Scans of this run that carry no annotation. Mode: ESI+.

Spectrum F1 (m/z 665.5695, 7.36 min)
HIGH, over 20%	171.0137,665.5690
MID, 5 to 20%	153.0031,155.0189,391.3049,643.5866
LOW, up to 5%	172.0135,200.2365,407.2991,644.5905

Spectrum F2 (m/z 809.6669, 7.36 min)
HIGH, over 20%	809.6653
LOW, up to 5%	91.9270,200.2385,229.0033

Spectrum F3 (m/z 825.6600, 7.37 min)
HIGH, over 20%	825.6555
LOW, up to 5%	75.0011,130.0611,200.2394,492.9087

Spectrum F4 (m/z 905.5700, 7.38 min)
HIGH, over 20%	905.5800
LOW, up to 5%	91.9240,106.8480,110.0334,200.2401,251.8488,265.8452,423.2526,626.0813,841.0873,869.7329

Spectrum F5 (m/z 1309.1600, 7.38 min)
HIGH, over 20%	665.5688,666.5714,667.5723

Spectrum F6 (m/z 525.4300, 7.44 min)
HIGH, over 20%	507.4156,508.4181,525.4265
MID, 5 to 20%	89.0601,133.0860,171.0144,271.1285,439.3181,509.3980,510.3974
LOW, up to 5%	85.1023,177.1129,481.3795

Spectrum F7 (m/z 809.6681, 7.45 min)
HIGH, over 20%	809.6652
LOW, up to 5%	229.0034

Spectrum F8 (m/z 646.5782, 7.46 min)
HIGH, over 20%	91.9259,200.2368
MID, 5 to 20%	130.1606,169.0455,201.2436,219.2754,524.5712

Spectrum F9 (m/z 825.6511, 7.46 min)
HIGH, over 20%	825.6561
LOW, up to 5%	81.0592,104.0807,123.8360,145.0578,150.9967,200.2390,809.4954

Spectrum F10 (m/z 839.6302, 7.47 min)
HIGH, over 20%	839.6385
LOW, up to 5%	174.8013,187.0507,329.2450,388.8048,509.3528,513.6003,821.6414,822.6441

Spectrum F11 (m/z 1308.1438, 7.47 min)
HIGH, over 20%	665.5685,666.5713
MID, 5 to 20%	667.5701

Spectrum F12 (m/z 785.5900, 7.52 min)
HIGH, over 20%	197.9526,200.2388,229.0049,247.0149,506.0009,541.3591,638.3615,645.7300
MID, 5 to 20%	199.9866

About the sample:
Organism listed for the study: Homo sapiens
Instrument: Q Exactive
Preparation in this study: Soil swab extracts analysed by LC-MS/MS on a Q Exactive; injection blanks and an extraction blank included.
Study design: Soil collected beneath the left hip of two human corpses in a forensic decomposition study was sampled at multiple time points after placement. The design follows soil metabolite changes over days of decomposition, including before and after rupture.
Sample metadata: material: soil beneath corpse left hip; setting: pine forest; time: 10 days since placement; health: post rupture; treatment: corpse decomposition
Study: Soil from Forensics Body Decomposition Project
